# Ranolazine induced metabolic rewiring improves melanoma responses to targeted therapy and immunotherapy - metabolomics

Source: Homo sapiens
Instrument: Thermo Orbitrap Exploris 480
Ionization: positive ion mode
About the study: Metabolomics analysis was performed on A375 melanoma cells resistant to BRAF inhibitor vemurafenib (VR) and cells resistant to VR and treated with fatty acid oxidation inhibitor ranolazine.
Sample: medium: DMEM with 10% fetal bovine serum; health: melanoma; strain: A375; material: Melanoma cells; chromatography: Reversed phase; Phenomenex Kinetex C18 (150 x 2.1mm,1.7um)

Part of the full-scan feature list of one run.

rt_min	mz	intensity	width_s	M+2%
0.62	903.816	8.1e4	1	-
0.62	614.880	7.6e4	1	-
0.62	696.846	7.3e4	1	-
0.62	764.832	4.6e4	1	-
0.63	78.096	1.0e6	2	-
0.63	839.340	9.8e5	1	-
0.63	873.334	9.5e5	1	-
0.63	907.328	9.0e5	1	-
0.63	601.384	8.4e5	1	-
0.63	941.322	7.3e5	1	-
0.63	948.807	7.3e5	1	-
0.63	85.651	7.2e5	1	-
0.63	711.352	6.0e5	1	-
0.63	922.800	5.9e5	1	-
0.63	813.333	5.7e5	1	-
0.63	779.339	5.4e5	1	-
0.63	93.205	5.3e5	1	-
0.63	847.327	4.3e5	1	-
0.63	684.844	4.3e5	1	-
0.63	74.319	3.6e5	1	-
0.63	100.759	3.5e5	1	-
0.63	915.315	3.4e5	1	-
0.63	81.874	3.1e5	1	-
0.63	820.819	2.9e5	1	-
0.63	609.371	2.5e5	1	-
0.63	888.807	2.4e5	1	-
0.63	135.003	2.2e5	3	-
0.63	222.147	2.2e5	3	-
0.63	532.895	2.2e5	2	-
0.63	195.099	2.0e5	3	-
0.63	270.978	2.0e5	2	-
0.63	122.058	1.8e5	2	-
0.63	178.059	1.6e5	1	-
0.63	794.349	1.5e5	1	-
0.63	209.078	1.2e5	2	-
0.63	467.102	1.1e5	2	-
0.63	196.094	1.1e5	2	-
0.63	192.099	1.0e5	2	-
0.63	327.052	1.0e5	2	-
0.63	209.115	1.0e5	2	-
0.63	223.130	1.0e5	2	-
0.63	183.074	7.9e4	1	-
0.63	741.835	7.9e4	1	-
0.63	250.214	6.4e4	2	-
0.63	70.542	1.0e6	2	-
0.63	854.812	9.1e5	2	-
0.63	175.119	9.1e5	3	-
0.63	608.869	8.6e5	1	-
0.63	677.358	5.5e5	1	-
0.63	745.346	5.2e5	1	-
0.63	881.321	5.1e5	1	-
0.63	244.924	4.8e5	2	-
0.63	752.832	4.5e5	1	-
0.63	166.084	4.2e5	4	-
0.63	304.261	3.8e5	3	-
0.63	181.095	3.5e5	4	-
0.63	567.390	3.4e5	1	-
0.63	193.131	3.2e5	3	-
0.63	72.081	3.2e5	4	-
0.63	353.266	3.1e5	4	-
0.63	643.365	2.9e5	1	-
0.63	493.202	2.2e5	2	-
0.63	278.245	2.1e5	3	-
0.63	305.245	1.9e5	3	-
0.63	319.224	1.6e5	2	-
0.63	191.077	1.5e5	2	-
0.64	441.189	9.2e5	3	-
0.64	174.938	8.4e5	2	-
0.64	106.951	6.0e5	2	-
0.64	383.204	3.0e5	4	-
0.64	89.107	2.5e5	3	-
0.64	156.077	2.4e5	4	-
0.64	210.089	2.2e5	3	-
0.64	185.042	1.8e5	2	-
0.64	173.078	1.5e5	2	-
0.64	316.879	9.7e5	1	-
0.64	248.891	7.2e5	1	-
0.64	186.912	6.4e5	1	-
0.64	227.408	5.2e5	3	-
0.64	208.131	4.3e5	3	-
0.64	306.871	3.5e5	1	-
0.64	293.151	1.4e5	3	-
0.65	364.829	4.1e5	1	-
0.65	166.934	2.0e5	3	-
0.65	129.139	1.7e5	4	-
0.65	466.749	1.0e6	1	-
0.65	304.826	9.1e5	1	-
0.65	150.932	6.7e5	1	-
0.65	203.053	6.2e5	2	-
0.65	246.868	5.4e5	1	-
0.65	422.788	3.7e5	3	-
0.65	158.165	2.8e5	1	-
0.65	152.068	1.4e5	3	-
0.66	224.865	9.4e5	1	-
0.66	464.752	9.1e5	1	-
0.66	438.728	9.0e5	1	-
0.66	444.720	8.0e5	1	-
0.66	386.761	7.0e5	1	-
0.66	556.643	6.6e5	1	-
0.66	502.678	6.6e5	1	-
0.66	340.782	6.5e5	1	-
0.66	338.785	6.0e5	1	-
0.66	227.410	5.6e5	4	-
0.66	526.705	5.4e5	1	-
0.66	268.894	4.4e5	2	-
0.66	580.671	2.5e5	1	-
0.66	342.800	1.0e6	2	-
0.66	512.682	1.0e6	2	-
0.66	238.863	9.8e5	6	-
0.66	390.709	9.5e5	1	-
0.66	632.593	9.4e5	2	-
0.66	604.573	9.3e5	1	-
0.66	630.596	9.2e5	2	-
0.66	690.552	8.6e5	2	-
0.66	296.821	8.6e5	5	-
0.66	634.590	8.0e5	1	-
0.66	270.798	8.0e5	2	-
0.66	448.668	7.9e5	1	-
0.66	472.694	7.7e5	2	-
0.66	558.640	7.5e5	1	-
0.66	354.780	7.5e5	2	-
0.66	688.555	7.4e5	1	-
0.66	414.736	7.3e5	2	-
0.66	274.792	6.8e5	2	-
0.66	518.673	6.7e5	2	-
0.66	356.777	6.6e5	2	-
0.66	610.564	6.6e5	1	-
0.66	298.818	6.6e5	3	-
0.66	504.629	6.5e5	1	-
0.66	386.715	6.2e5	1	-
0.66	474.691	6.1e5	1	-
0.66	564.585	6.0e5	1	-
0.66	328.756	5.8e5	1	-
0.66	530.653	5.8e5	2	-
0.66	460.714	5.8e5	2	-
0.66	576.632	5.7e5	2	-
0.66	570.640	5.5e5	2	-
0.66	412.738	5.5e5	2	-
0.66	392.706	5.4e5	1	-
0.66	450.665	5.3e5	1	-
0.66	142.901	5.2e5	2	-
0.66	470.697	5.1e5	2	-
0.66	588.611	4.8e5	1	-
0.66	532.650	4.4e5	2	-
0.66	212.839	4.3e5	2	-
0.66	748.510	3.9e5	1	-
0.66	590.609	3.8e5	2	-
0.66	214.836	3.8e5	2	-
0.66	112.896	3.7e5	1	-
0.66	628.599	3.7e5	1	-
0.66	240.860	3.6e5	6	-
0.66	416.733	3.4e5	2	-
0.66	528.656	3.2e5	1	-
0.66	746.514	3.2e5	1	-
0.66	750.508	3.1e5	1	-
0.66	358.774	2.8e5	2	-
0.66	636.588	2.7e5	1	-
0.66	714.578	2.7e5	5	-
0.66	716.576	2.5e5	2	-
0.66	592.606	2.2e5	2	-
0.66	686.558	2.0e5	1	-
0.66	182.902	1.9e5	6	-
0.66	202.856	1.5e5	2	-
0.66	608.567	1.1e6	1	-
0.66	550.608	1.1e6	1	-
0.66	330.753	9.2e5	1	-
0.66	260.815	8.9e5	2	-
0.66	446.671	8.5e5	1	-
0.66	664.528	8.0e5	1	-
0.66	486.658	7.9e5	1	-
0.66	316.824	7.1e5	5	-
0.66	666.525	7.1e5	1	-
0.66	318.821	7.1e5	5	-
0.66	506.626	6.7e5	1	-
0.66	332.750	6.4e5	1	-
0.66	782.442	6.0e5	1	-
0.66	692.549	5.5e5	2	-
0.66	784.439	5.3e5	1	-
0.66	552.605	5.0e5	1	-
0.66	494.647	4.9e5	1	-
0.66	444.674	4.1e5	1	-
0.66	566.582	3.7e5	1	-
0.66	378.729	3.4e5	1	-
0.66	562.588	3.2e5	2	-
0.66	648.567	3.2e5	2	-
0.66	646.570	3.1e5	1	-
0.66	320.818	3.0e5	2	-
0.66	147.076	2.6e5	1	-
0.66	706.526	2.6e5	2	-
0.66	122.071	2.4e5	1	-
0.66	650.564	2.2e5	1	-
0.66	704.529	2.1e5	1	-
0.66	203.086	1.7e5	8	-
0.66	534.647	1.6e5	5	-
0.66	150.014	1.3e5	1	-
0.66	750.555	1.2e5	2	-
0.67	90.055	6.1e5	2	-
0.67	120.066	4.8e5	1	-
0.67	130.050	3.6e5	3	-
0.67	276.836	2.7e5	2	-
0.67	164.029	2.6e5	2	-
0.67	134.045	2.4e5	2	-
0.67	178.009	2.3e5	2	-
0.67	331.921	1.3e5	1	-
0.67	752.552	9.3e4	1	-
0.67	137.071	8.3e5	1	-
0.67	214.006	6.2e5	1	-
0.67	271.965	5.0e5	2	-
0.67	311.983	3.6e5	1	-
0.67	102.055	3.0e5	1	-
0.67	170.042	2.8e5	1	-
0.67	333.965	2.6e5	2	-
0.67	249.983	2.4e5	1	-
0.67	273.962	1.9e5	1	-
0.67	391.924	1.7e5	1	-
0.67	140.011	1.6e5	2	-
0.67	212.043	1.6e5	1	-
0.67	298.082	1.4e5	1	-
0.67	290.001	1.4e5	1	-
0.67	210.134	1.3e5	1	-
0.67	205.068	1.2e5	1	-
0.67	387.882	1.1e5	1	-
0.67	313.274	9.0e4	1	-
0.68	297.082	7.1e5	2	-
0.68	101.096	1.3e5	2	-
0.68	846.488	9.2e4	1	-
0.68	133.080	8.0e5	1	-
0.68	332.562	5.2e5	1	-
0.68	336.840	2.3e5	5	-
0.68	84.081	2.1e5	2	-
0.68	87.081	2.0e5	2	-
0.69	664.117	3.9e5	1	-
0.69	686.099	2.5e5	1	-
0.69	708.081	1.7e5	1	-
0.69	299.079	9.2e4	1	-
0.69	127.075	7.8e4	1	-
0.69	187.108	1.5e5	80	-
0.70	450.032	9.5e5	1	-
0.70	493.996	9.1e5	1	-
0.70	113.116	9.1e5	1	-
0.70	102.128	7.0e5	1	-
0.70	72.081	6.9e5	1	-
0.70	178.993	4.7e5	1	-
0.70	173.092	2.3e5	2	-
0.70	158.154	2.3e5	1	-
0.70	156.077	2.1e5	2	-
0.70	130.086	1.7e5	2	-
0.70	195.118	1.2e5	4	-
0.70	86.097	8.9e5	1	-
0.70	360.047	3.6e5	1	-
0.70	82.537	1.6e5	2	-
0.70	124.039	9.4e4	42	-
0.70	151.035	9.3e4	2	-
0.70	366.197	8.8e4	2	-
0.71	90.977	1.0e6	1	-
0.71	218.920	7.2e5	1	-
0.71	158.922	6.4e5	6	-
0.71	264.853	5.3e5	2	-
0.71	266.850	4.4e5	2	-
0.71	384.764	4.0e5	2	-
0.71	158.964	2.8e5	2	-
0.71	124.938	2.2e5	6	-
0.71	300.863	2.0e5	5	-
0.71	484.741	1.5e5	3	-
0.71	360.819	1.3e5	5	-
0.71	474.739	1.2e5	5	-
0.71	340.782	1.2e5	2	-
0.71	404.800	1.1e5	4	-
0.71	232.897	1.1e5	1	-
0.71	185.115	1.0e5	4	-
0.71	400.806	1.0e6	5	-
0.71	460.762	6.2e5	5	-
0.71	458.765	6.2e5	6	-
0.71	480.747	4.7e5	3	-
0.71	380.769	3.7e5	2	-
0.71	496.738	3.6e5	5	-
0.71	440.725	3.6e5	2	-
0.71	358.821	3.4e5	5	-
0.71	442.723	2.8e5	2	-
0.71	500.681	2.6e5	2	-
0.71	538.705	2.4e5	3	-
0.71	600.658	2.2e5	3	-
0.71	632.641	1.9e5	4	-
0.71	464.752	1.7e5	3	-
0.71	542.699	1.6e5	5	-
0.71	268.847	1.5e5	2	-
0.71	386.761	1.4e5	1	-
0.71	418.777	1.3e5	5	-
0.71	636.682	1.3e5	5	-
0.71	638.631	1.2e5	2	-
0.71	708.523	1.2e5	2	-
0.71	580.673	1.2e5	2	-
0.71	444.719	1.2e5	1	-
0.71	608.614	1.0e5	2	-
0.71	390.757	1.0e5	2	-
0.71	712.582	1.0e5	2	-
0.71	544.744	9.7e4	4	-
0.71	498.718	9.6e4	4	-
0.71	230.964	9.4e4	6	-
0.71	556.677	8.7e4	2	-
0.71	366.827	7.7e4	2	-
0.71	710.521	7.6e4	2	-
0.71	548.611	8.7e5	2	-
0.71	376.780	8.6e5	2	-
0.71	434.738	8.3e5	2	-
0.71	374.783	6.1e5	5	-
0.71	630.596	6.0e5	2	-
0.71	690.552	5.8e5	2	-
0.71	284.841	5.2e5	3	-
0.71	692.549	5.0e5	2	-
0.71	482.744	4.5e5	3	-
0.71	598.661	4.3e5	3	-
0.71	540.702	3.7e5	3	-
0.71	578.676	3.7e5	3	-
0.71	378.777	3.7e5	5	-
0.71	664.528	3.2e5	2	-
0.71	520.717	3.1e5	3	-
0.71	656.620	2.9e5	5	-
0.71	596.664	2.7e5	2	-
0.71	648.567	2.6e5	2	-
0.71	462.759	2.6e5	5	-
0.71	636.635	2.1e5	2	-
0.71	694.594	2.0e5	3	-
0.71	534.695	1.8e5	3	-
0.71	202.904	1.8e5	5	-
0.71	392.754	1.7e5	4	-
0.71	866.425	1.7e5	1	-
0.71	498.736	1.7e5	5	-
0.71	106.050	1.6e5	6	-
0.71	654.623	1.5e5	5	-
0.71	466.749	1.5e5	2	-
0.71	904.447	1.5e5	4	-
0.71	476.736	1.4e5	5	-
0.71	612.561	1.4e5	1	-
0.71	906.444	1.4e5	4	-
0.71	552.653	1.4e5	2	-
0.71	602.576	1.3e5	1	-
0.71	840.448	1.3e5	1	-
0.71	786.485	1.3e5	1	-
0.71	610.611	1.3e5	2	-
0.71	778.448	1.2e5	1	-
0.71	680.502	1.2e5	2	-
0.71	626.538	1.2e5	1	-
0.71	398.741	1.1e5	2	-
0.71	334.748	1.1e5	1	-
0.71	672.594	1.1e5	1	-
0.71	137.071	1.1e5	2	-
0.71	496.721	1.1e5	2	-
0.71	427.221	1.1e5	4	-
0.71	550.656	1.0e5	2	-
0.71	670.520	1.0e5	1	-
0.71	452.757	1.0e5	2	-
0.71	720.490	9.6e4	1	-
0.71	846.487	8.5e4	2	-
0.72	344.845	7.4e5	5	-
0.72	518.720	6.4e5	5	-
0.72	402.803	6.3e5	5	-
0.72	576.679	5.7e5	3	-
0.72	516.723	5.5e5	5	-
0.72	322.863	5.4e5	5	-
0.72	432.741	5.4e5	5	-
0.72	494.742	3.1e5	3	-
0.72	574.682	3.0e5	3	-
0.72	634.638	2.5e5	3	-
0.72	416.780	2.1e5	5	-
0.72	380.821	2.1e5	5	-
0.72	532.698	1.6e5	4	-
0.72	440.777	1.4e5	5	-
0.72	602.703	1.4e5	5	-
0.72	752.552	1.3e5	2	-
0.72	658.664	1.2e5	5	-
0.72	556.742	1.2e5	2	-
0.72	720.617	1.1e5	2	-
0.72	798.417	1.1e5	1	-
0.72	144.952	1.0e5	5	-
0.72	926.428	9.4e4	1	-
0.72	616.633	8.7e4	2	-
0.72	394.751	8.4e4	2	-
0.72	662.659	8.1e4	2	-
0.72	902.449	7.7e4	1	-
0.72	438.780	5.1e5	5	-
0.72	436.783	4.2e5	5	-
0.72	200.907	4.0e5	6	-
0.72	378.824	3.3e5	5	-
0.72	578.724	2.2e5	3	-
0.72	638.679	1.8e5	5	-
0.72	704.529	1.6e5	2	-
0.72	600.706	1.4e5	5	-
0.72	391.924	1.4e5	2	-
0.72	338.837	1.1e5	4	-
0.72	484.788	1.1e5	4	-
0.72	594.651	1.1e5	2	-
0.72	716.623	9.8e4	2	-
0.72	696.638	9.2e4	1	-
0.73	217.105	7.3e5	5	-
0.73	462.806	3.3e5	5	-
0.73	261.131	3.1e5	3	-
0.73	141.066	1.2e5	73	-
0.73	520.765	2.8e5	3	-
0.73	440.824	1.6e5	5	-
